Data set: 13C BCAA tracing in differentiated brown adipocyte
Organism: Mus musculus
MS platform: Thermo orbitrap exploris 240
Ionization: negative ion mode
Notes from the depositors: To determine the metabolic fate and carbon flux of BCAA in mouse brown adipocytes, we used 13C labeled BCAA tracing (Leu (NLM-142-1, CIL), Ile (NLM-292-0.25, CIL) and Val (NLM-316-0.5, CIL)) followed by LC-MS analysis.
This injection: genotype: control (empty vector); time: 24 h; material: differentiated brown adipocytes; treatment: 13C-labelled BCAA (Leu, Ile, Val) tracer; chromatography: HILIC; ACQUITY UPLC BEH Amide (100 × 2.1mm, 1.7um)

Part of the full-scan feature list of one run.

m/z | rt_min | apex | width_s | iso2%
281.2488 | 3.69 | 8.7e4 | 20 | -
253.0776 | 3.69 | 8.6e4 | 5 | -
164.0717 | 3.69 | 8.3e4 | 12 | -
173.8291 | 3.69 | 7.6e4 | 3 | -
137.0357 | 3.69 | 7.6e4 | 5 | -
223.0218 | 3.69 | 7.5e4 | 5 | -
287.0906 | 3.69 | 7.5e4 | 4 | -
125.8998 | 3.69 | 7.5e4 | 6 | -
276.0297 | 3.69 | 7.4e4 | 10 | -
134.0473 | 3.70 | 1.2e6 | 4 | -
190.0371 | 3.70 | 7.0e5 | 19 | -
204.0756 | 3.70 | 5.9e5 | 3 | -
202.0730 | 3.70 | 4.8e5 | 5 | -
358.1271 | 3.70 | 4.7e5 | 5 | -
202.0851 | 3.70 | 3.7e5 | 6 | -
436.2833 | 3.70 | 2.6e5 | 4 | -
159.0299 | 3.70 | 2.4e5 | 3 | -
202.0868 | 3.70 | 1.9e5 | 7 | -
180.0312 | 3.70 | 1.4e5 | 3 | -
199.0590 | 3.70 | 1.3e5 | 3 | -
135.8949 | 3.70 | 1.3e5 | 3 | -
221.1045 | 3.70 | 1.2e5 | 3 | -
202.0887 | 3.70 | 1.1e5 | 6 | -
171.8886 | 3.70 | 1.1e5 | 4 | -
202.0924 | 3.70 | 1.0e5 | 5 | -
192.0303 | 3.70 | 9.3e4 | 29 | -
197.0569 | 3.70 | 8.9e4 | 8 | -
136.1075 | 3.70 | 8.4e4 | 12 | -
173.8857 | 3.70 | 8.3e4 | 4 | -
195.9455 | 3.70 | 8.3e4 | 3 | -
258.0555 | 3.70 | 8.0e4 | 4 | -
186.0773 | 3.70 | 7.6e4 | 27 | -
119.9471 | 3.72 | 6.2e5 | 14 | -
255.2331 | 3.72 | 4.7e5 | 54 | -
202.0739 | 3.72 | 4.1e5 | 5 | -
283.2644 | 3.72 | 2.4e5 | 52 | -
385.1463 | 3.72 | 2.3e5 | 3 | -
350.0587 | 3.72 | 1.1e5 | 13 | -
382.1717 | 3.72 | 8.9e4 | 5 | -
177.9057 | 3.72 | 8.8e4 | 6 | -
198.9078 | 3.72 | 7.8e4 | 13 | -
112.0517 | 3.72 | 7.5e4 | 44 | -
359.0777 | 3.72 | 7.5e4 | 19 | -
251.0803 | 3.73 | 1.4e5 | 5 | -
199.0379 | 3.73 | 1.2e5 | 8 | -
182.9887 | 3.73 | 1.1e5 | 43 | -
340.0268 | 3.73 | 9.4e4 | 4 | -
275.1252 | 3.73 | 9.1e4 | 4 | -
194.0571 | 3.73 | 8.3e4 | 24 | -
109.0408 | 3.75 | 1.5e5 | 32 | -
129.0306 | 3.75 | 8.5e4 | 43 | -
122.9758 | 3.76 | 9.0e5 | 16 | -
228.0434 | 3.76 | 4.3e5 | 7 | 34
157.0367 | 3.76 | 4.0e5 | 6 | -
220.0650 | 3.76 | 3.7e5 | 7 | -
250.0254 | 3.76 | 3.0e5 | 4 | -
74.0247 | 3.76 | 2.5e5 | 8 | -
255.0624 | 3.76 | 2.5e5 | 6 | -
153.9816 | 3.76 | 2.4e5 | 14 | -
277.0444 | 3.76 | 2.3e5 | 4 | -
106.0411 | 3.76 | 1.6e5 | 27 | -
385.1398 | 3.76 | 1.3e5 | 2 | -
252.0224 | 3.76 | 8.9e4 | 4 | -
223.0824 | 3.77 | 2.0e5 | 7 | -
207.9534 | 3.77 | 1.2e5 | 23 | -
239.0094 | 3.79 | 2.6e5 | 5 | -
277.1398 | 3.79 | 1.4e5 | 4 | -
179.0381 | 3.79 | 1.0e5 | 43 | -
163.0401 | 3.79 | 9.5e4 | 5 | -
180.0279 | 3.79 | 8.4e4 | 25 | -
340.1349 | 3.79 | 8.1e4 | 3 | -
241.0065 | 3.79 | 7.4e4 | 4 | -
103.0401 | 3.80 | 7.1e5 | 4 | -
105.0468 | 3.80 | 3.6e5 | 4 | -
554.3471 | 3.80 | 3.0e5 | 7 | -
106.0501 | 3.80 | 2.9e5 | 4 | -
266.0284 | 3.80 | 2.9e5 | 5 | -
107.0535 | 3.80 | 1.9e5 | 4 | -
163.0513 | 3.80 | 1.6e5 | 5 | -
356.1031 | 3.80 | 1.2e5 | 27 | -
117.0104 | 3.80 | 1.0e5 | 4 | -
263.0539 | 3.80 | 8.1e4 | 5 | -
124.9841 | 3.80 | 7.5e4 | 42 | -
261.1097 | 3.82 | 8.3e4 | 7 | -
552.3311 | 3.83 | 2.1e5 | 7 | -
164.0578 | 3.83 | 1.9e5 | 6 | -
478.2940 | 3.83 | 1.2e5 | 7 | -
301.0891 | 3.84 | 2.1e5 | 8 | -
462.2991 | 3.84 | 2.0e5 | 3 | -
346.0459 | 3.84 | 1.2e5 | 16 | -
283.0508 | 3.84 | 9.5e4 | 15 | -
276.0671 | 3.84 | 9.5e4 | 8 | -
178.0510 | 3.86 | 4.9e5 | 3 | -
274.0701 | 3.86 | 2.8e5 | 10 | -
117.0104 | 3.86 | 1.2e5 | 3 | -
436.2833 | 3.87 | 8.4e5 | 3 | -
582.3787 | 3.88 | 1.7e5 | 3 | -
452.2783 | 3.88 | 1.5e5 | 7 | -
474.0760 | 3.88 | 1.1e5 | 10 | -
193.1097 | 3.90 | 8.3e5 | 3 | -
